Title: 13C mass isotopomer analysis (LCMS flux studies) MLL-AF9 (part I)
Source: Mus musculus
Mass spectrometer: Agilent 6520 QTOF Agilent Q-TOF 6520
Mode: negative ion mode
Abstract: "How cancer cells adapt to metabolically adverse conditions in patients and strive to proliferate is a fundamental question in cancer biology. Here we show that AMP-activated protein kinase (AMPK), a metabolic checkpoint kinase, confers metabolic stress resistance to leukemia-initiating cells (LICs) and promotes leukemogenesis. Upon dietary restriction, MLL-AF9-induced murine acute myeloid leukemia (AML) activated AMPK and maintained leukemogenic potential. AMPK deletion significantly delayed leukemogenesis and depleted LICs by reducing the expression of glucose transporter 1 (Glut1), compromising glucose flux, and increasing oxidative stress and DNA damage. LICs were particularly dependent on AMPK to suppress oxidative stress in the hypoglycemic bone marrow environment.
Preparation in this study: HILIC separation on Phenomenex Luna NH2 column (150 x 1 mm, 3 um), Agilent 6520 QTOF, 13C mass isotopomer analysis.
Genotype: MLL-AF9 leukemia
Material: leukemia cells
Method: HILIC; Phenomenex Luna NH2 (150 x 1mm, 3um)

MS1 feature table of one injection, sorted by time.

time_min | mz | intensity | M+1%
0.92 | 443.237 | 2.9e3 | -
0.92 | 176.043 | 1.7e3 | -
0.93 | 330.082 | 1.6e3 | -
0.93 | 273.152 | 1.2e3 | -
0.95 | 449.017 | 1.2e3 | -
0.97 | 516.152 | 1.6e3 | -
1.02 | 193.053 | 1.5e3 | -
1.02 | 293.179 | 1.5e3 | -
1.02 | 365.031 | 1.5e3 | -
1.03 | 705.991 | 5.2e3 | -
1.03 | 896.017 | 3.7e3 | -
1.03 | 211.076 | 1.6e3 | -
1.05 | 288.066 | 1.7e3 | -
1.05 | 423.092 | 1.7e3 | -
1.07 | 326.037 | 2.3e3 | -
1.07 | 467.141 | 1.3e3 | -
1.07 | 236.174 | 1.2e3 | -
1.08 | 401.042 | 1.9e3 | -
1.12 | 705.988 | 4.7e3 | -
1.12 | 896.012 | 3.0e3 | -
1.12 | 575.117 | 1.3e3 | -
1.15 | 290.060 | 1.3e3 | -
1.18 | 467.144 | 1.3e3 | -
1.22 | 705.989 | 5.3e3 | -
1.22 | 211.079 | 1.4e3 | -
1.25 | 293.174 | 1.3e3 | -
1.30 | 705.990 | 5.3e3 | -
1.37 | 517.144 | 1.9e3 | -
1.37 | 401.045 | 1.7e3 | -
1.40 | 211.076 | 1.6e3 | -
1.42 | 443.237 | 2.8e3 | -
1.43 | 271.100 | 3.8e3 | -
1.43 | 326.035 | 2.4e3 | -
1.43 | 581.074 | 2.1e3 | -
1.43 | 445.227 | 1.7e3 | -
1.45 | 705.992 | 5.7e3 | -
1.45 | 896.018 | 4.2e3 | -
1.45 | 466.142 | 2.6e3 | -
1.45 | 773.153 | 1.7e3 | -
1.45 | 855.980 | 1.5e3 | -
1.45 | 727.992 | 1.4e3 | -
1.45 | 982.992 | 1.3e3 | -
1.45 | 328.031 | 1.2e3 | -
1.47 | 465.148 | 5.5e3 | -
1.47 | 621.316 | 1.4e3 | -
1.47 | 504.097 | 1.3e3 | -
1.48 | 479.172 | 1.4e3 | -
1.50 | 671.266 | 4.5e3 | -
1.50 | 359.114 | 1.7e3 | -
1.50 | 580.080 | 1.7e3 | -
1.50 | 695.307 | 1.5e3 | -
1.52 | 409.261 | 3.8e3 | -
1.53 | 431.299 | 2.7e3 | -
1.57 | 327.036 | 4.1e3 | -
1.57 | 431.172 | 2.4e3 | -
1.57 | 450.104 | 1.9e3 | -
1.57 | 164.835 | 1.3e3 | -
1.57 | 275.105 | 1.2e3 | -
1.58 | 423.094 | 5.0e3 | -
1.58 | 248.043 | 3.2e3 | -
1.58 | 176.044 | 1.9e3 | -
1.58 | 177.029 | 1.8e3 | -
1.58 | 416.142 | 1.3e3 | -
1.58 | 459.201 | 1.2e3 | -
1.58 | 433.177 | 1.2e3 | -
1.60 | 331.103 | 5.9e3 | -
1.60 | 288.066 | 4.1e3 | -
1.60 | 390.129 | 3.6e3 | -
1.60 | 217.031 | 3.2e3 | -
1.60 | 119.030 | 3.0e3 | -
1.60 | 373.123 | 1.6e3 | -
1.60 | 339.034 | 1.5e3 | -
1.60 | 545.281 | 1.3e3 | -
1.60 | 291.092 | 1.2e3 | -
1.62 | 162.838 | 3.5e3 | -
1.62 | 195.032 | 3.4e3 | -
1.62 | 425.091 | 2.1e3 | 37
1.62 | 663.343 | 1.4e3 | -
1.62 | 531.279 | 1.3e3 | -
1.63 | 232.923 | 3.9e3 | -
1.63 | 389.120 | 3.7e3 | -
1.63 | 330.079 | 3.6e3 | -
1.63 | 317.093 | 3.1e3 | -
1.63 | 304.064 | 2.8e3 | -
1.63 | 670.224 | 2.7e3 | -
1.63 | 486.246 | 2.2e3 | -
1.63 | 502.245 | 2.2e3 | -
1.63 | 333.105 | 2.1e3 | -
1.63 | 374.139 | 2.0e3 | -
1.63 | 303.078 | 1.9e3 | -
1.63 | 415.174 | 1.8e3 | -
1.63 | 648.282 | 1.7e3 | -
1.63 | 391.121 | 1.7e3 | -
1.63 | 261.129 | 1.4e3 | -
1.65 | 160.841 | 3.8e3 | -
1.65 | 640.279 | 3.1e3 | 40
1.65 | 210.932 | 2.7e3 | -
1.65 | 543.278 | 1.6e3 | -
1.65 | 159.844 | 1.6e3 | -
1.65 | 174.955 | 1.4e3 | -
